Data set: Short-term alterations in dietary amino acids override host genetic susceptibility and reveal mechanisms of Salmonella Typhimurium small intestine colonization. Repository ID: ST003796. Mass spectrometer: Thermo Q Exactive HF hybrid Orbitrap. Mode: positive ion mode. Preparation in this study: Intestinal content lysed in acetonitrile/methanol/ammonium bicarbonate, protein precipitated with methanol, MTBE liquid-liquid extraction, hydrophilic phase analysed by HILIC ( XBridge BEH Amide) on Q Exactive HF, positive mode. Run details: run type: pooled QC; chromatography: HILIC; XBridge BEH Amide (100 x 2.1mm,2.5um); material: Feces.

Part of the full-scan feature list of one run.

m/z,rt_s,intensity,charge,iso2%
486.2923,355,6.1e5,-,-
228.1457,355,2.0e6,1,-
119.0896,355,1.5e6,-,-
168.0656,355,7.7e5,1,-
80.1313,355,6.0e5,-,-
508.2745,355,5.2e5,1,-
189.1234,356,1.9e6,1,-
223.1078,357,9.4e5,1,-
86.0605,357,5.7e5,-,-
119.0491,357,1.5e6,-,-
282.1423,357,6.0e5,-,-
211.1053,357,5.7e5,-,-
118.0810,357,3.9e5,-,-
688.3878,357,5.8e5,-,-
512.2696,357,5.9e5,1,-
226.0451,358,4.0e5,-,-
103.0867,358,3.8e5,-,-
260.1605,358,1.2e6,1,-
788.4297,358,6.4e5,-,-
490.2870,359,6.1e5,1,-
810.4115,359,6.1e5,-,-
434.1888,359,5.6e5,-,-
127.1397,359,4.4e5,-,-
708.4289,359,4.3e5,-,-
118.0651,359,4.6e5,-,-
403.2549,359,3.9e5,1,-
119.0491,360,2.8e6,1,-
91.0545,360,1.8e6,-,-
204.0632,360,1.3e6,-,-
230.1249,360,8.4e5,-,-
363.1548,360,5.2e5,1,-
124.0474,360,4.1e5,-,-
306.1447,360,8.8e5,-,-
283.1232,360,8.6e5,-,-
331.1969,360,3.8e5,1,-
663.8980,360,6.4e5,-,-
147.0441,360,2.7e6,-,-
166.0580,360,1.5e6,1,-
121.0647,360,4.0e5,-,-
95.0494,361,1.1e6,-,-
213.1233,361,7.9e5,-,-
92.0372,361,5.7e5,-,-
343.1974,361,3.7e5,-,-
91.0545,361,1.5e6,1,-
359.2286,361,1.1e6,-,-
349.1392,361,6.5e5,-,-
250.1285,361,5.3e5,-,-
401.2392,361,5.3e5,-,-
113.1072,361,4.2e5,-,-
357.2131,361,5.6e5,-,-
224.1394,362,5.0e5,-,-
881.4071,362,4.1e5,1,-
120.0905,362,3.9e5,-,-
381.2107,362,3.9e5,-,-
345.2131,362,6.7e5,-,-
221.0959,362,4.6e5,-,-
363.1692,362,4.5e5,-,-
511.2511,362,4.1e5,-,-
119.0491,362,2.6e6,-,-
138.1026,362,1.2e6,1,-
795.4305,362,9.2e5,1,15
316.1866,362,8.6e5,1,-
859.4255,362,6.3e5,1,-
664.3994,362,4.7e5,-,-
154.0499,362,4.3e5,-,-
304.1866,362,4.1e5,-,-
518.1534,363,1.5e6,1,-
454.1583,363,9.4e5,1,-
330.2022,363,6.8e5,1,-
255.0974,363,6.7e5,-,-
123.0552,363,4.2e5,-,-
498.2883,363,4.0e5,-,-
327.1551,363,4.0e5,-,-
310.1283,363,2.2e6,1,-
592.3089,363,1.1e6,1,8
294.1545,363,7.5e5,-,-
297.1445,363,6.2e5,-,-
516.2991,363,5.8e5,-,-
318.2022,363,4.2e5,-,-
138.0549,363,4.1e5,-,-
404.1928,363,4.1e5,1,-
202.0710,363,4.0e5,-,-
272.1603,363,3.9e5,-,-
337.0793,363,2.5e6,1,2
289.1393,363,1.7e6,1,-
81.0340,363,4.7e5,1,-
678.3514,363,4.7e5,1,18
375.2237,364,5.4e5,-,-
271.1399,364,1.1e6,1,-
456.2814,364,9.6e5,1,-
359.0612,364,9.3e5,-,-
148.0605,364,4.1e5,-,-
160.0969,364,1.4e6,-,-
174.1125,364,1.5e6,1,-
158.0925,364,9.9e5,-,-
245.1496,364,5.6e5,-,-
350.1209,365,2.5e6,1,-
389.1317,365,1.3e6,1,-
614.2908,365,8.4e5,1,-
478.2633,365,6.7e5,1,-
423.2214,365,4.9e5,-,-
397.2060,365,4.8e5,1,-
338.1694,365,4.3e5,-,-
533.2330,365,4.2e5,1,-
171.1603,365,7.2e5,-,-
495.2965,365,5.7e5,1,-
722.3151,365,5.0e5,1,-
311.1213,365,2.8e6,1,-
347.0947,365,1.1e6,1,-
244.0792,365,7.7e5,1,-
217.0683,365,5.1e5,-,-
251.1366,365,4.7e5,-,-
226.0450,366,6.9e5,1,-
170.1628,366,8.2e5,-,-
122.0634,366,5.0e5,-,-
70.0651,366,2.3e6,-,-
162.0502,366,1.4e6,1,-
138.0551,366,8.8e5,-,-
105.0369,366,3.8e5,-,-
90.9770,367,1.0e6,-,-
196.1809,367,5.2e5,1,-
165.1314,367,1.7e6,-,-
74.0964,367,2.5e6,-,-
72.0808,367,2.1e6,-,-
116.0656,367,5.3e5,-,-
298.0250,368,4.1e5,1,-
351.2640,368,6.2e5,-,-
365.0670,368,5.0e5,-,-
118.0861,369,2.6e6,-,-
193.1510,369,2.3e6,1,-
72.0808,369,6.9e5,-,-
70.0651,369,2.7e6,1,-
201.0523,369,5.9e5,1,-
297.0797,369,4.6e5,-,-
431.9841,370,1.2e6,1,-
242.1579,370,4.5e5,-,-
228.0218,370,2.0e6,1,-
363.9964,370,1.3e6,1,-
126.0219,370,1.9e6,-,-
567.9589,370,6.9e5,-,-
635.9461,370,5.9e5,1,-
703.9331,370,4.5e5,-,-
499.9714,371,1.1e6,1,-
116.0658,371,5.2e5,-,-
804.8441,371,4.4e5,-,-
771.9206,371,3.8e5,-,-
770.8505,371,1.9e6,1,6
872.8318,371,3.8e5,-,-
974.8125,372,7.5e5,1,-
634.8758,372,3.0e6,-,-
702.8631,372,2.7e6,1,-
838.8378,372,1.6e6,1,-
906.8251,372,9.9e5,1,-
372.1027,372,7.4e5,-,-
736.8567,372,5.7e5,-,-
440.0900,372,4.1e5,1,-
1042.8001,372,3.9e5,1,-
441.9354,373,1.1e6,1,-
577.9103,373,5.6e5,-,-
713.8850,373,3.8e5,-,-
305.9606,373,2.6e6,1,6
237.9732,373,1.6e6,1,7
373.9480,374,1.4e6,-,-
509.9230,374,8.9e5,-,-
645.8977,374,4.8e5,1,-
148.0039,374,2.5e6,1,5
189.1234,374,4.7e5,-,-
639.2745,375,4.3e5,1,-
154.0951,375,5.0e5,-,-
270.1560,376,9.9e5,1,-
132.1132,376,4.3e5,-,-
618.2958,376,3.9e5,-,-
225.1459,376,6.8e5,-,-
617.2924,377,1.1e6,-,-
184.0946,377,5.5e5,1,-
118.0862,377,1.2e6,-,-
879.4291,377,4.6e5,2,-
74.0965,378,2.7e6,-,-
868.4384,378,7.0e5,2,-
857.4474,378,1.1e6,2,-
160.0969,379,4.7e5,1,-
118.0862,379,1.4e6,-,-
200.1395,380,4.8e5,1,-
695.3780,380,7.1e5,1,11
497.1340,381,4.4e5,1,-
272.1604,382,4.0e5,1,-
259.0925,383,1.7e6,-,-
401.2870,383,8.3e5,1,-
162.1125,384,2.1e6,-,-
280.1292,384,1.0e6,1,-
555.2540,384,4.6e5,1,-
281.0743,384,4.1e5,-,-
282.1423,385,1.8e6,1,-
389.1317,385,1.7e6,1,-
302.1111,385,1.4e6,-,-
290.1710,385,8.3e5,1,-
539.2799,385,4.3e5,1,-
221.0423,385,3.9e5,-,-
317.1818,385,1.5e6,1,-
260.1605,385,9.5e5,1,-
